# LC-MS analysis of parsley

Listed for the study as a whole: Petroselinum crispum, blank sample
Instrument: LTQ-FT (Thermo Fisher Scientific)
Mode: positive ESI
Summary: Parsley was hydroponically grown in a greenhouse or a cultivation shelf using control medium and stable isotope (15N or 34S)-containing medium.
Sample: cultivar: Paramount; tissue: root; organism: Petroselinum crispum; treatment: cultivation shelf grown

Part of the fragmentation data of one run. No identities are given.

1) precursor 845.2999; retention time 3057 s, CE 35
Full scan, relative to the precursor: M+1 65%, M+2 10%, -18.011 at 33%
mz,intensity
833.1498,25
827.8713,49
827.2312,100
826.4190,38
815.0972,29
808.4617,40
801.5027,27
800.0284,72
791.4886,44
747.1366,37
628.4603,26
569.0362,35
519.0508,29
503.1149,46

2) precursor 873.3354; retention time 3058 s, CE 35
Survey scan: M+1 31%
mz,intensity
855.4509,49
854.3984,9
744.3334,100
726.3307,63
725.2539,7
708.5015,14
615.3783,17
614.7651,7
597.3582,34
582.2809,11
579.4164,9
548.3812,8
453.3182,22
419.2890,12

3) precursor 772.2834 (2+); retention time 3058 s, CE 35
mz,intensity
873.3882,100
755.4036,4
754.3858,14
744.4182,4
725.9390,10
718.4132,6
709.4313,5
678.3030,8
653.1706,12
642.4655,6
540.3442,6
520.2481,7
447.1785,4
323.1150,6

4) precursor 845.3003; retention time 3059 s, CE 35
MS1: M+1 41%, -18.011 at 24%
mz,intensity
827.2204,100
818.2481,13
809.4467,15
790.2143,25
740.5157,12
725.0021,12
716.2078,15
683.4307,15
668.6769,12
665.3183,28
584.9229,16
533.5491,12
509.0059,22
365.2939,14

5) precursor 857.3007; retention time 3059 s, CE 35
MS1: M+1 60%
mz,intensity
839.5870,96
838.9478,45
827.4412,57
728.4309,78
727.3331,38
710.4657,39
599.2899,37
519.1806,48
501.3282,100
489.1642,55
487.2361,22
483.3802,30
469.4112,22
339.0051,34

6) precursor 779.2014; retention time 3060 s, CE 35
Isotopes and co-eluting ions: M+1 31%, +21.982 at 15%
mz,intensity
761.3300,3
693.1813,4
531.2572,6
520.2266,7
519.1913,100
501.2490,3
475.2224,4
433.1872,10
271.0663,100

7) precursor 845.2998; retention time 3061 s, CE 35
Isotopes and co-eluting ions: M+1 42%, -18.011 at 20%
mz,intensity
833.5622,37
827.3909,86
826.6141,91
812.5409,30
809.4532,36
787.3046,33
769.2732,48
742.7238,29
717.0789,33
649.2354,50
576.1828,43
371.4137,41
365.2524,100
337.1646,34

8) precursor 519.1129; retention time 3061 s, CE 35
mz,intensity
433.1194,3
271.0898,100

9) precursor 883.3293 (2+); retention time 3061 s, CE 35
mz,intensity
1538.5774,38
1251.1707,46
984.9055,39
871.4291,100
864.5711,57
857.2411,47
850.3350,40
845.5795,54
834.2465,73
754.3757,39
744.3537,80
737.3929,62
563.5595,48
309.3414,42

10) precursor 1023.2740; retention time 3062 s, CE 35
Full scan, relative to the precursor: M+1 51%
mz,intensity
1006.5646,57
1005.4475,100
1001.3582,59
980.7156,74
972.6023,96
969.7095,50
936.6664,42
935.6960,82
862.2421,100
857.2225,69
748.1224,39
733.4876,41
715.4819,59
603.8011,43

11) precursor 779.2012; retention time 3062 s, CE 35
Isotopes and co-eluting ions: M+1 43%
mz,intensity
761.3438,3
693.1774,4
531.3047,8
520.1655,3
519.2008,100
501.2247,2
475.2729,4
433.1525,11
313.2307,2
271.1127,93

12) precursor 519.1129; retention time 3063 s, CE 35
mz,intensity
433.1964,2
271.0934,100

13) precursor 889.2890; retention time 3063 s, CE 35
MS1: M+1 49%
mz,intensity
875.6961,90
871.4633,100
870.3709,52
844.3860,61
826.6000,56
813.3180,24
808.7266,49
759.4467,50
742.4417,87
741.3782,59
631.2361,38
565.5424,24
562.2452,26
340.0583,23

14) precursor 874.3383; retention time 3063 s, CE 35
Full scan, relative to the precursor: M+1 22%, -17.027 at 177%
mz,intensity
856.3975,8
855.4459,55
745.2952,11
744.3317,100
726.3598,67
708.4648,11
615.2065,29
597.3209,36
582.2858,13
579.4203,9
566.3948,6
453.2355,25
419.2618,6
275.2090,5

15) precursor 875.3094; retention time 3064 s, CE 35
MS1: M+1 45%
mz,intensity
857.3570,39
856.4222,68
746.3529,54
745.3586,100
744.4356,34
728.4023,23
727.4001,73
726.5179,27
616.3633,26
599.5353,17
598.3515,53
597.3654,15
454.2960,22
453.3298,17

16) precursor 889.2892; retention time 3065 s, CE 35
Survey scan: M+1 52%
mz,intensity
872.3787,33
871.3251,44
870.4718,100
861.9488,42
853.1602,57
844.7094,72
824.3799,40
768.3777,30
760.4601,86
759.3754,28
742.4376,39
741.5388,46
702.9717,35
697.4474,38

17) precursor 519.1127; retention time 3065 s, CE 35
mz,intensity
271.0768,100

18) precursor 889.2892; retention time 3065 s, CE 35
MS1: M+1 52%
mz,intensity
875.4418,35
872.6378,23
871.3206,100
859.5977,14
858.9119,11
799.7061,13
761.6292,16
760.3379,69
758.2614,11
742.5250,35
631.1989,17
603.3056,11
582.1970,17
453.3973,11

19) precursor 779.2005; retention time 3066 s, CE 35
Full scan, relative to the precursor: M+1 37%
mz,intensity
762.3046,2
761.2062,3
693.1531,3
532.2004,2
531.2687,6
520.2809,34
519.1805,100
501.1494,3
475.1976,3
434.0570,2
433.1407,7
272.1489,22
271.0997,89

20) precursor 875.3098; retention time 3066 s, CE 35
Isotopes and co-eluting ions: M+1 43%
mz,intensity
857.4940,62
856.3862,60
746.2803,68
745.3260,100
744.3844,18
728.4449,44
727.2899,84
709.4443,21
616.2081,24
599.3699,22
598.4405,26
455.2596,22
454.3533,28
453.4563,20

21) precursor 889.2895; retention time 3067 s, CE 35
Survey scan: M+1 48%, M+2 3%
mz,intensity
871.5414,54
858.1301,41
856.5074,45
852.9921,32
827.4541,43
826.4814,34
817.1607,34
808.3131,37
760.5368,80
759.4442,100
742.3848,87
741.3050,34
613.2307,42
503.2886,38

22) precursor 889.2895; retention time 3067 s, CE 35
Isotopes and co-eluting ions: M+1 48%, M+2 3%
mz,intensity
872.4080,100
871.3107,86
861.9405,27
859.2741,40
853.4993,18
840.0402,30
828.3030,34
827.3663,48
823.3355,18
766.9433,22
760.3571,85
742.3246,54
631.4715,26
566.4019,18

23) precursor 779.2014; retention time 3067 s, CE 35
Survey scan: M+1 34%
mz,intensity
761.2797,2
693.2237,3
531.2656,7
520.1955,25
519.1885,100
501.1987,2
475.1148,3
434.2311,2
433.1574,9
272.1942,13
271.0954,89

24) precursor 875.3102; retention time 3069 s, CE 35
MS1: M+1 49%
mz,intensity
857.4987,66
856.4601,92
746.4336,69
745.4064,100
728.3414,48
727.4775,85
726.2921,28
616.4385,38
599.4473,27
598.3973,35
597.2227,21
583.3210,22
455.4559,29
454.4534,34

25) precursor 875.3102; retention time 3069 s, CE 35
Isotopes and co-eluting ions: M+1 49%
mz,intensity
858.1969,40
857.3914,79
839.4213,10
747.2316,19
746.3903,100
745.4125,16
728.3442,67
710.3929,21
617.3502,24
600.4083,17
599.3040,25
598.6495,12
584.3743,11
455.3762,32

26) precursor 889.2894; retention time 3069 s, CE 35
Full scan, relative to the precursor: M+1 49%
mz,intensity
872.3655,26
871.4295,100
760.4362,76
743.8484,39
742.2796,94
727.5798,24
665.1450,26
653.6068,26
631.4077,55
613.3989,38
582.2338,36
435.3371,28
397.1931,22
386.9539,25

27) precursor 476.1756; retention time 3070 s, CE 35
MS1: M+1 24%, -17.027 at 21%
mz,intensity
459.1546,15
458.2715,8
457.3272,3
441.1108,15
422.9226,13
405.2865,4
319.1725,38
247.9819,3
211.0323,100
183.2141,3
179.0126,6
169.9445,18
155.0042,8
146.8787,2

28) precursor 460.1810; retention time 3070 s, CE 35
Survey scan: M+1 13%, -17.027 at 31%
mz,intensity
442.9926,18
442.2099,7
424.8960,31
407.0490,93
398.8775,6
389.0944,14
303.2074,45
285.1964,12
261.0757,78
237.0685,11
219.0684,100
195.1676,93
191.2051,6
188.9288,6

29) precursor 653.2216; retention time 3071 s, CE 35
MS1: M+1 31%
mz,intensity
635.3135,16
623.2964,47
617.2792,16
605.3429,21
587.1554,19
401.2855,17
325.2281,38
323.2374,100
313.1671,65
311.1918,48
295.1567,39
291.2414,19
272.1251,23
271.0967,21

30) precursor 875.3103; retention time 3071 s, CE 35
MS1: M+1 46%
mz,intensity
858.5131,27
857.4536,99
839.3687,12
747.3374,22
746.3690,100
745.3862,13
744.4716,12
729.1578,15
728.3245,71
710.4637,14
617.2778,36
599.2774,47
455.3880,21
454.6677,18

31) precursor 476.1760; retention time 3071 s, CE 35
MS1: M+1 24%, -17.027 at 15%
mz,intensity
459.1862,7
458.5522,6
441.0157,15
422.9562,8
405.1948,6
319.1110,25
301.0867,2
266.1170,2
211.0541,100
179.0763,7
170.0181,18
154.9295,7
151.0176,2

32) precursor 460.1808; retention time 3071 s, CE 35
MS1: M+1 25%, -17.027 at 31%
mz,intensity
442.8441,22
441.1557,6
425.1715,17
424.2550,6
407.0930,75
406.4762,13
389.0370,16
303.1421,41
285.2121,7
261.0772,68
237.0165,8
219.1420,100
195.0430,72
167.0521,6

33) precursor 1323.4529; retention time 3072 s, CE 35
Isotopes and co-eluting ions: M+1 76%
mz,intensity
1259.5708,13
1191.2078,100
1090.9849,94
1079.2063,44
1070.3984,13
998.4204,14
991.3934,89
977.9404,15
966.2012,15
958.4539,15
879.1498,35
763.5991,14
724.2803,23
592.6141,16

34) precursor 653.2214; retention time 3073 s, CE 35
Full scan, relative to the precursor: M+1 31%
mz,intensity
635.1909,24
623.1354,53
605.1970,19
587.2816,16
401.2946,16
341.0911,16
325.1982,40
323.1072,100
313.1334,53
311.2067,42
295.2429,41
291.1984,24
272.1040,21
271.1417,17

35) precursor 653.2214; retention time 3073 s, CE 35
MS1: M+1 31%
mz,intensity
635.2524,24
623.1767,64
617.2407,14
605.1904,18
587.1851,18
419.1596,14
401.2094,17
341.0757,18
325.1681,42
323.1334,100
313.0442,69
311.1909,42
295.0907,40
291.1422,14

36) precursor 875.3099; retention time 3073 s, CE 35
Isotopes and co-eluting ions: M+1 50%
mz,intensity
858.4594,21
857.4219,60
747.3588,17
746.3392,100
728.3226,66
711.4914,10
617.3636,22
616.5676,15
599.5593,21
598.5710,11
583.8465,11
581.0597,15
455.4415,14
454.4147,13

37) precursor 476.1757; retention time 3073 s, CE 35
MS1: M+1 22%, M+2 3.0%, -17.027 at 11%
mz,intensity
459.0902,15
458.4317,3
457.4612,3
441.2443,9
423.2467,7
405.1803,11
319.2026,26
301.1658,3
211.0866,100
179.0572,8
170.0828,17
154.9869,4
151.0228,3
146.9848,3

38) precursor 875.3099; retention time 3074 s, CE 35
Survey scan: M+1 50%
mz,intensity
858.5139,100
780.9803,22
748.3291,37
747.4229,63
746.5140,25
729.3701,45
728.1888,27
711.4651,33
657.1813,20
600.5126,66
536.3771,24
519.2143,32
455.7976,20
342.9179,29

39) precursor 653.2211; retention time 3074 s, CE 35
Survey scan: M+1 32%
mz,intensity
635.3482,18
623.3005,54
605.3140,21
587.2183,19
520.2654,35
401.1582,22
325.2873,54
323.1660,100
313.1033,64
311.2023,57
295.1268,55
291.2020,18
272.1768,27
271.1222,42

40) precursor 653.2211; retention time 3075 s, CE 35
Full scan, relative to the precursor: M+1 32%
mz,intensity
635.2253,19
623.3351,59
622.6603,17
605.2741,21
587.2170,25
401.2769,23
365.1306,16
341.0162,17
325.1927,60
323.1320,100
313.1262,67
311.1743,53
295.0665,42
291.2222,21

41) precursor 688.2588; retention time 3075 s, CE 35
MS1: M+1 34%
mz,intensity
670.7416,100
669.9522,53
660.9028,23
624.1484,20
615.2911,12
558.4980,34
542.7531,21
541.0312,15
510.7260,14
488.3630,14
473.3590,15
435.8157,14
355.2324,25
315.1210,12

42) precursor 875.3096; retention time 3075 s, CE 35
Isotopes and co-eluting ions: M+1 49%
mz,intensity
860.3334,24
858.5237,100
833.1057,16
801.6082,15
747.2687,58
729.4410,70
728.4956,57
714.6500,24
712.5443,28
618.3647,15
541.4959,16
456.4332,21
440.1724,20
323.2430,16

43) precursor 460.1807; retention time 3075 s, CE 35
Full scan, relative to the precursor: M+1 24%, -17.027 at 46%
mz,intensity
450.5335,7
442.9639,13
442.2755,7
425.0475,21
424.2747,6
406.9963,85
389.1561,11
303.1396,41
285.2466,10
261.1886,68
237.1235,9
219.0685,100
195.1236,75
189.1336,6

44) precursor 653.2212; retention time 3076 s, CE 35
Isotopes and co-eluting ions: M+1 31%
mz,intensity
635.2852,20
623.3207,46
605.1747,16
587.2457,19
401.1946,17
365.2673,14
341.0638,15
325.2477,41
323.1633,100
313.0500,65
311.1966,31
295.1168,39
291.1728,17
271.0731,13

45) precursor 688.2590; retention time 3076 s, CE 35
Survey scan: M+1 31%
mz,intensity
674.2091,45
670.7171,52
669.2402,100
643.6530,27
626.5365,26
581.2388,29
568.8533,37
558.3068,37
548.4953,41
541.2471,35
529.2476,52
526.9750,32
475.5179,42
363.2030,50

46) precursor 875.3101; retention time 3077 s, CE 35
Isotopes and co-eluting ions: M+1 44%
mz,intensity
865.9365,19
859.4591,13
858.4395,55
810.2383,12
791.3160,12
748.2388,14
747.3094,100
746.4675,25
729.4396,14
610.9109,12
599.4020,14
598.7680,12
582.3673,14
271.2568,15

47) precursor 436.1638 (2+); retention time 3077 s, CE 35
mz,intensity
742.4646,6
724.4335,6
565.2728,14
564.2752,33
547.1342,5
427.2861,100
418.3994,6
398.7818,54
397.9779,9
371.7769,31
362.7830,90
308.1532,31
307.1016,6
179.0726,6

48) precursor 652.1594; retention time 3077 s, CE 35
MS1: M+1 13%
mz,intensity
633.2756,2
565.1274,6
520.3032,19
519.1899,65
475.1707,3
433.2573,5
403.2314,4
272.0518,23
271.0683,100

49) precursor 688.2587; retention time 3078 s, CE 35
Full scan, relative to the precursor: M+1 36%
mz,intensity
671.7117,38
670.5956,81
669.5394,100
652.7814,38
625.4266,53
623.4844,56
612.5174,34
582.4040,33
559.1876,31
558.1353,50
551.2908,52
538.9632,58
508.5229,28
419.1439,33

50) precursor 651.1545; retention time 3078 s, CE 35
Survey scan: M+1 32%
mz,intensity
565.1232,5
519.1562,66
475.2046,4
433.1078,6
403.0706,2
271.0639,100

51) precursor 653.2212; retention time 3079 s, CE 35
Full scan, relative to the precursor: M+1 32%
mz,intensity
636.2629,53
624.1479,84
618.3804,37
606.1753,41
588.2490,24
326.2774,49
325.2143,34
324.2401,100
323.1367,81
314.1025,45
313.1363,72
312.2454,55
311.2836,44
295.1340,30

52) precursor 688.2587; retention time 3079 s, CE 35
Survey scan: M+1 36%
mz,intensity
672.6249,83
671.4867,92
670.4761,100
653.2219,51
652.3531,29
561.6325,27
560.4880,24
559.3759,34
551.1435,49
543.6251,38
513.4216,28
512.5494,33
322.3053,34
312.2995,24

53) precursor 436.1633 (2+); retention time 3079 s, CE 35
mz,intensity
742.1871,7
565.3423,9
564.2949,30
427.8242,6
427.2074,73
418.3923,8
417.3319,8
398.6989,55
397.8820,7
371.6855,24
362.7851,100
308.1295,35
307.1396,7
179.0049,5

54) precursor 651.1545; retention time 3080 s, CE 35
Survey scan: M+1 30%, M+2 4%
mz,intensity
565.1801,5
519.1469,60
475.2338,2
433.1877,6
403.2670,2
271.0760,100

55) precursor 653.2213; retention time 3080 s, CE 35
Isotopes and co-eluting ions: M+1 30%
mz,intensity
637.2985,55
636.1992,64
624.3449,62
606.1684,39
326.2596,47
324.1472,100
323.1677,71
314.0334,40
313.1298,69
312.1219,65
311.1726,40
292.2488,40
273.1225,36
272.1617,37

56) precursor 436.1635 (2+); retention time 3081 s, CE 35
mz,intensity
742.3806,6
724.4825,5
565.3278,8
564.2824,30
427.3492,60
426.6411,8
418.2503,7
417.3139,7
398.7826,43
397.9485,8
371.7836,23
362.7887,100
308.1605,34
179.1192,5

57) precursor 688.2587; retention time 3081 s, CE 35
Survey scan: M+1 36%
mz,intensity
671.5082,100
670.2276,42
652.9222,55
645.2903,91
632.9025,30
623.1713,29
619.7770,36
560.1846,27
559.2771,33
551.2753,52
541.5002,60
517.4775,29
481.4349,23
420.2673,25

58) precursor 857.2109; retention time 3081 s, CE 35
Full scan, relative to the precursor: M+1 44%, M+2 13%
mz,intensity
839.3886,3
838.4322,4
771.1864,4
703.1501,6
651.2284,6
609.2456,4
587.0262,3
519.1903,100
501.2025,3
475.3035,4
433.0719,8
339.1095,4
321.2459,8
271.0656,83

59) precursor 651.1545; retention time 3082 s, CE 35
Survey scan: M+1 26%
mz,intensity
565.1697,5
519.1827,60
475.2368,4
433.1741,5
403.2103,2
271.1075,100

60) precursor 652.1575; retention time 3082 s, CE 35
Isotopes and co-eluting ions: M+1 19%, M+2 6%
mz,intensity
565.1284,7
520.3043,13
519.1869,64
475.2100,3
433.1555,5
403.1879,2
272.0813,14
271.1155,100
